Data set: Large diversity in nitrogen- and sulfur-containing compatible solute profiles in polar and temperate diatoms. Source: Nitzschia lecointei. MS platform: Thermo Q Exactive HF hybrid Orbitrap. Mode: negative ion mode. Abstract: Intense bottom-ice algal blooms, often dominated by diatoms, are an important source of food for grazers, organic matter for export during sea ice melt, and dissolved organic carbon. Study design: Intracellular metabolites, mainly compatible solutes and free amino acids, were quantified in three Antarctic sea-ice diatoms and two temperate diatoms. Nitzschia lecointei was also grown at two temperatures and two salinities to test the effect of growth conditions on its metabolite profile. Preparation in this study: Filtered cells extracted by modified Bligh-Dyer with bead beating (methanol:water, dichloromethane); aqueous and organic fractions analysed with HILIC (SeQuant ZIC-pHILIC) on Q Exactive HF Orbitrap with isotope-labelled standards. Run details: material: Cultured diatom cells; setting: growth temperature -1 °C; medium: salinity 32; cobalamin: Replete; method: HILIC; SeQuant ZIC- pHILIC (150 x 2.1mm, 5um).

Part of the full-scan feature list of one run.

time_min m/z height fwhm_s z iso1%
5.16 123.055 4.6e5 6 - -
5.16 110.035 4.6e5 6 - -
5.16 82.029 4.5e5 5 - -
5.16 136.051 4.4e5 6 - -
5.16 105.045 4.4e5 4 - -
5.16 148.051 4.1e5 5 - -
5.16 134.035 3.9e5 11 - -
5.16 171.067 3.9e5 8 - -
5.16 261.096 3.8e5 30 - -
5.16 150.066 3.4e5 9 - -
5.16 130.040 3.2e5 11 - -
5.16 96.056 2.5e5 6 - -
5.16 173.082 1.9e5 7 - -
5.16 60.973 1.8e5 26 - -
5.16 206.163 1.3e5 8 - -
5.18 73.028 1.2e5 11 - -
5.19 114.935 5.4e5 16 - -
5.19 61.017 4.5e5 22 - -
5.19 60.957 3.1e5 58 - -
5.19 84.008 1.8e5 19 - -
5.21 227.440 2.0e5 54 - -
5.21 63.999 1.4e5 8 - -
5.32 227.443 1.2e5 10 - -
5.33 61.027 3.0e5 34 - -
5.35 60.958 2.1e5 5 - -
5.35 239.140 1.4e5 9 - -
5.36 96.008 1.2e5 18 - -
5.36 235.954 8.8e4 10 - -
5.38 214.080 2.4e5 37 - -
5.38 117.928 1.7e5 70 - -
5.38 117.018 1.1e5 5 - -
5.41 95.024 1.0e5 6 - -
5.44 164.071 6.4e5 23 - -
5.44 206.163 1.2e5 27 - -
5.46 61.003 4.2e5 18 - -
5.47 126.997 7.1e5 48 - -
5.47 61.009 1.8e5 37 - -
5.49 120.056 6.2e5 5 - -
5.49 130.040 5.9e5 8 - -
5.49 105.045 5.0e5 6 - -
5.49 121.051 4.9e5 6 - -
5.49 157.051 4.5e5 8 - -
5.49 171.067 4.3e5 8 - -
5.49 118.040 4.1e5 6 - -
5.49 144.056 2.0e5 5 - -
5.49 107.024 2.0e5 14 - -
5.49 197.042 1.2e5 16 - -
5.50 131.035 3.7e5 9 - -
5.52 145.051 7.0e5 6 - -
5.52 82.029 5.8e5 4 - -
5.52 136.051 5.1e5 6 - -
5.52 81.045 4.7e5 5 - -
5.52 68.013 4.6e5 7 - -
5.52 134.035 4.3e5 6 - -
5.52 110.035 3.9e5 7 - -
5.52 150.066 3.6e5 6 - -
5.52 163.062 3.5e5 5 - -
5.52 147.067 3.1e5 6 - -
5.52 177.077 2.9e5 6 - -
5.52 96.056 2.8e5 6 - -
5.52 214.080 2.6e5 10 - -
5.52 122.035 2.5e5 24 - -
5.52 99.019 2.3e5 6 - -
5.52 146.071 2.2e5 9 - -
5.52 175.062 2.1e5 6 - -
5.52 121.040 1.9e5 12 - -
5.52 124.990 1.8e5 11 - -
5.52 108.056 1.7e5 5 - -
5.52 61.011 1.6e5 10 - -
5.53 141.000 1.6e5 44 - -
5.53 72.992 1.2e5 29 - -
5.53 168.049 1.0e5 9 - -
5.53 139.031 9.0e4 11 - -
5.56 61.005 1.9e5 17 - -
5.56 293.176 1.3e5 9 - -
5.56 152.985 1.2e5 12 - -
5.58 283.637 1.1e5 36 - -
5.59 78.966 1.1e5 7 - -
5.61 325.185 1.7e5 92 - -
5.61 101.060 1.3e5 34 - -
5.64 163.062 5.2e5 10 - -
5.64 114.935 4.9e5 8 - -
5.64 123.055 3.8e5 7 - -
5.64 95.024 2.3e5 10 - -
5.64 162.066 1.6e5 12 - -
5.66 239.140 1.3e5 14 - -
5.69 91.039 1.1e5 11 - -
5.69 157.012 1.1e5 10 - -
5.70 61.027 2.5e5 34 - -
5.72 92.024 5.1e5 9 - -
5.72 227.436 1.8e5 42 - -
5.72 167.057 1.3e5 50 - -
5.72 172.062 9.2e4 11 - -
5.73 91.029 6.9e5 7 - -
5.73 132.056 5.1e5 8 - -
5.73 120.056 3.4e5 5 - -
5.73 105.045 2.8e5 5 - -
5.73 118.040 2.7e5 10 - -
5.73 147.067 2.1e5 16 - -
5.73 159.067 1.8e5 19 - -
5.73 277.145 1.3e5 36 - -
5.73 60.973 1.2e5 8 - -
5.75 114.935 5.4e5 8 - -
5.75 107.024 2.3e5 7 - -
5.75 157.051 1.8e5 5 - -
5.75 108.056 1.4e5 9 - -
5.76 213.074 2.5e5 10 - -
5.76 114.019 1.4e5 26 - -
5.78 214.080 2.2e5 26 - -
5.78 150.016 1.7e5 23 - -
5.78 152.985 1.6e5 15 - -
5.78 164.035 1.0e5 14 - -
5.79 82.040 7.2e5 8 - -
5.79 124.051 2.3e5 23 - -
5.79 61.004 2.2e5 19 - -
5.79 111.019 1.6e5 51 - -
5.79 283.637 9.3e4 16 - -
5.79 283.630 7.7e4 8 - -
5.81 160.061 4.6e5 25 - -
5.83 235.121 8.1e4 9 - -
5.84 61.115 5.3e5 16 - -
5.86 114.935 5.4e5 5 - -
5.87 112.998 1.7e5 25 - -
5.87 137.940 1.2e5 26 - -
5.87 173.082 1.2e5 9 - -
5.93 114.935 5.7e5 9 - -
5.93 61.005 2.6e5 14 - -
5.93 163.061 2.1e5 10 - -
5.95 88.003 1.2e5 30 - -
5.98 61.017 5.0e5 10 - -
5.98 130.040 2.7e5 4 - -
5.98 138.066 2.3e5 6 - -
5.98 110.035 2.0e5 6 - -
5.98 227.201 1.6e5 42 - -
5.98 165.894 1.4e5 6 - -
5.98 146.024 1.1e5 28 - -
6.00 91.021 1.5e5 7 - -
6.03 96.008 1.4e5 33 - -
6.03 322.989 1.4e5 8 - -
6.03 324.987 1.4e5 11 - -
6.04 252.884 2.1e5 8 - -
6.04 254.882 1.7e5 19 - -
6.04 61.009 1.4e5 12 - -
6.06 73.028 1.6e5 8 - -
6.11 60.869 4.9e5 12 - -
6.11 180.826 4.1e5 50 - -
6.11 206.163 1.2e5 23 - -
6.11 218.896 8.5e4 11 - -
6.12 129.038 2.7e5 32 - -
6.12 196.028 2.6e5 36 - -
6.12 219.175 6.5e4 7 - -
6.14 60.974 1.7e5 22 - -
6.17 184.822 4.0e5 21 - -
6.17 134.035 1.6e5 4 - -
6.18 284.268 3.5e5 201 - -
6.18 101.023 1.4e5 78 - -
6.18 91.021 1.3e5 27 - -
6.18 101.060 1.3e5 17 - -
6.20 167.851 1.3e5 13 - -
6.23 61.027 2.6e5 16 - -
6.23 107.024 1.2e5 8 - -
6.23 178.847 1.1e5 5 - -
6.25 91.029 6.4e5 5 - -
6.25 65.013 6.0e5 8 - -
6.25 132.056 5.3e5 10 - -
6.25 133.051 3.2e5 7 - -
6.25 105.045 3.0e5 8 - -
6.25 121.051 2.7e5 8 - -
6.25 171.067 2.2e5 8 - -
6.25 111.055 2.2e5 19 - -
6.25 150.066 1.7e5 7 - -
6.25 124.051 1.6e5 8 - -
6.25 108.019 1.5e5 8 - -
6.25 95.024 1.5e5 7 - -
6.26 109.040 7.3e5 6 - -
6.26 82.040 6.2e5 5 - -
6.26 145.051 3.1e5 13 - -
6.26 92.024 3.1e5 13 - -
6.26 148.051 1.5e5 15 - -
6.28 227.438 2.1e5 51 - -
6.29 61.009 1.6e5 27 - -
6.31 61.115 5.0e5 26 - -
6.32 89.023 1.2e5 8 - -
6.34 346.880 1.1e5 10 - -
6.36 305.679 5.3e5 75 - -
6.37 60.869 4.6e5 16 - -
6.37 221.896 2.0e5 45 - -
6.37 137.940 1.2e5 12 - -
6.39 115.039 1.5e5 10 - -
6.39 262.739 1.2e5 7 - -
6.40 205.900 3.3e5 41 - -
6.40 162.840 3.2e5 42 - -
6.40 98.024 3.1e5 75 - -
6.40 181.842 1.9e5 70 - -
6.40 146.024 1.1e5 12 - -
6.42 330.885 1.6e5 17 - -
6.42 264.737 1.0e5 17 - -
6.43 457.867 2.8e5 34 - -
6.43 179.844 1.9e5 72 - -
6.45 61.017 5.8e5 7 - -
6.45 459.865 1.8e5 45 - -
6.45 307.678 1.3e5 11 - -
6.46 61.004 2.6e5 25 - -
6.48 132.056 6.2e5 7 - -
6.48 120.056 3.5e5 7 - -
6.48 105.045 3.2e5 6 - -
6.48 121.051 2.9e5 6 - -
6.48 136.051 2.7e5 4 - -
6.48 130.040 2.6e5 6 - -
6.48 61.005 2.1e5 6 - -
6.48 84.008 1.9e5 108 - -
6.48 124.050 1.8e5 8 - -
6.48 114.019 1.6e5 20 - -
6.48 392.820 9.3e4 4 - -
6.50 91.029 7.2e5 7 - -
6.50 82.040 6.4e5 5 - -
6.50 92.024 4.1e5 23 - -
6.50 96.976 3.7e5 23 - -
6.50 68.013 3.6e5 4 - -
6.50 138.066 2.9e5 5 - -
6.50 123.055 2.8e5 6 - -
6.50 163.062 2.6e5 7 - -
6.50 224.763 2.1e5 74 - -
6.50 99.019 1.8e5 8 - -
6.50 203.903 1.8e5 44 - -
6.50 101.060 1.5e5 34 - -
6.50 95.024 1.5e5 12 - -
6.51 160.842 5.8e5 39 - -
6.51 60.978 2.8e5 20 - -
6.51 473.862 2.2e5 28 - -
6.51 92.049 2.0e5 20 - -
6.51 207.898 2.0e5 28 - -
6.51 112.998 1.1e5 7 - -
6.51 138.019 1.0e5 7 - -
6.53 61.027 2.8e5 35 - -
6.54 455.869 1.9e5 40 - -
6.56 158.844 3.3e5 37 - -
6.56 233.932 1.4e5 22 - -
6.56 262.739 1.3e5 13 - -
6.56 330.885 1.3e5 21 - -
6.56 178.847 1.3e5 4 - -
6.57 114.935 5.0e5 26 - -
6.57 346.880 9.8e4 8 - -
6.59 118.040 2.6e5 4 - -
6.59 123.851 7.1e4 5 - -
6.61 89.023 1.5e5 12 - -
6.62 223.894 1.7e5 32 - -
6.62 87.008 1.2e5 12 - -
6.64 75.008 3.2e5 39 - -
6.64 213.073 2.5e5 17 - -
6.65 101.023 1.3e5 16 - -
6.65 206.163 1.2e5 14 - -
6.67 227.201 1.8e5 52 - -
6.67 332.883 1.7e5 35 - -
6.67 220.767 1.2e5 14 - -
6.68 471.864 1.2e5 13 - -
6.68 283.637 9.5e4 7 - -
6.70 132.056 5.3e5 9 - -
6.70 133.051 2.8e5 10 - -
6.70 131.035 1.9e5 13 - -
6.70 60.973 1.5e5 9 - -
6.70 61.011 1.5e5 7 - -
6.70 167.057 1.4e5 11 - -
6.71 100.984 1.2e5 9 - -
6.73 339.904 1.3e5 19 - -
6.73 121.028 1.2e5 15 - -
6.76 120.056 3.6e5 16 - -
6.76 136.051 3.2e5 7 - -
6.76 99.019 1.9e5 7 - -
6.78 114.019 7.6e4 4 - -
6.79 60.957 3.0e5 59 - -
6.79 61.017 2.6e5 17 - -
6.79 111.019 1.0e5 4 - -
6.81 219.898 1.4e5 46 - -
6.81 96.008 1.2e5 7 - -
6.82 258.908 1.5e5 15 - -
6.84 169.849 2.5e5 26 - -
6.85 256.910 1.6e5 11 - -
6.85 167.851 1.6e5 40 - -
6.85 112.998 1.1e5 7 - -
6.87 60.973 1.7e5 24 - -
6.87 304.680 9.8e4 7 - -
6.89 60.979 3.0e5 17 - -
6.90 115.039 1.7e5 35 - -
6.92 60.869 4.8e5 14 - -
6.93 227.439 2.3e5 57 - -
6.95 87.044 1.6e5 64 - -
6.96 114.055 1.0e5 8 - -
7.00 136.051 7.1e5 9 - -
7.00 82.029 7.1e5 8 - -
7.00 81.045 6.9e5 8 - -
7.00 105.045 6.5e5 7 - -
7.00 68.013 6.4e5 14 - -
7.00 123.055 6.3e5 13 - -
7.00 134.035 5.9e5 11 - -
7.00 133.051 5.8e5 9 - -
7.00 111.055 5.7e5 8 - -
7.00 159.067 5.6e5 10 - -
7.00 130.040 5.6e5 10 - -
7.00 121.051 5.6e5 18 - -
7.00 138.066 5.4e5 9 - -
7.00 147.067 5.3e5 9 - -
7.00 150.066 4.9e5 12 - -
7.00 163.062 4.7e5 7 - -
7.00 65.997 4.2e5 14 - -
7.00 95.024 4.1e5 9 - -
7.00 86.024 4.1e5 9 - -
7.00 171.067 4.0e5 18 - -
7.00 124.051 3.8e5 11 - -
7.00 157.051 3.6e5 19 - -
7.00 108.056 3.3e5 12 - -
7.00 107.024 2.9e5 12 - -
7.00 165.077 1.6e5 12 - -
7.01 121.028 1.5e5 7 - -
7.01 304.681 1.2e5 12 - -
7.03 60.967 6.7e5 11 - -
7.03 61.027 3.2e5 32 - -
7.04 366.090 1.6e5 27 - -
7.06 95.979 5.2e5 133 - -
7.06 214.080 2.5e5 60 - -
7.06 199.170 2.0e5 31 - -
7.07 61.004 3.6e5 25 - -
7.07 99.019 2.9e5 7 - -
7.09 299.685 2.4e5 75 - -
7.09 339.904 1.6e5 14 - -
7.10 176.983 3.7e5 18 - -
7.10 154.086 1.8e5 52 - -
7.10 154.966 1.7e5 14 - -
7.12 313.007 3.0e5 20 - -
7.12 222.765 2.2e5 66 - -
7.13 143.107 1.7e5 34 - -
7.13 155.037 1.6e5 19 - -
7.15 213.074 2.5e5 9 - -
7.17 439.053 1.6e5 114 - -
7.17 91.021 1.3e5 8 - -
7.20 60.869 5.5e5 40 - -
7.20 254.927 1.8e5 23 - -
7.23 312.015 2.0e5 41 - -
7.24 115.075 1.7e5 22 - -
7.24 227.201 1.0e5 7 - -
7.26 257.734 3.1e5 12 - -
7.26 96.976 2.1e5 24 - -
7.26 255.736 1.1e5 7 - -
7.27 259.731 2.2e5 15 - -
7.27 171.138 1.4e5 18 - -
7.29 61.010 2.3e5 10 - -
7.29 123.901 1.9e5 21 - -
7.30 178.815 2.1e5 27 - -
7.30 346.872 1.4e5 8 - -
7.30 157.010 1.1e5 10 - -
7.32 130.086 5.0e5 37 - -
7.32 61.004 3.3e5 24 - -
7.34 132.056 7.1e5 5 - -
7.34 121.051 4.2e5 8 - -
7.34 130.040 3.8e5 7 - -
7.34 105.045 3.5e5 6 - -
7.34 118.040 3.4e5 4 - -
7.34 157.051 3.1e5 4 - -
7.34 171.067 3.1e5 6 - -
7.34 159.067 1.8e5 6 - -
7.34 81.045 1.6e5 13 - -
7.34 101.060 1.5e5 19 - -
7.35 91.029 5.7e5 5 - -
7.35 120.056 4.4e5 6 - -
7.35 68.013 4.0e5 3 - -
7.35 65.013 3.9e5 4 - -
7.35 145.051 3.8e5 6 - -
7.35 134.035 2.3e5 6 - -
7.35 163.062 2.2e5 12 - -
7.35 213.784 2.2e5 15 - -
7.35 147.067 1.9e5 7 - -
7.35 107.024 1.7e5 11 - -
7.35 95.024 1.0e5 10 - -
7.37 175.062 1.1e5 7 - -
7.37 101.023 1.0e5 18 - -
7.40 61.005 2.1e5 28 - -
7.43 258.908 1.8e5 21 - -
7.44 215.781 1.8e5 12 - -
7.44 146.024 1.0e5 7 - -
7.46 211.786 1.1e5 13 - -
7.46 141.000 1.0e5 23 - -
7.47 152.995 1.9e5 28 - -
7.47 366.090 1.6e5 19 - -
7.47 132.899 1.4e5 24 - -
7.47 283.638 7.3e4 8 - -
7.49 136.891 6.7e5 66 - -
7.51 137.891 1.1e5 36 - -
7.51 111.055 1.1e5 6 - -
7.52 164.035 2.0e5 42 - -
7.52 256.910 1.6e5 18 - -
7.52 323.150 1.6e5 9 - -
7.52 101.060 1.2e5 16 - -
7.54 311.169 9.0e4 32 - -
7.55 114.935 3.3e5 9 - -
7.55 151.062 1.6e5 39 - -
7.55 61.010 1.4e5 26 - -
7.55 137.940 7.6e4 6 - -
7.57 60.979 2.0e5 9 - -
7.57 369.065 1.6e5 18 - -
7.57 89.023 1.3e5 28 - -
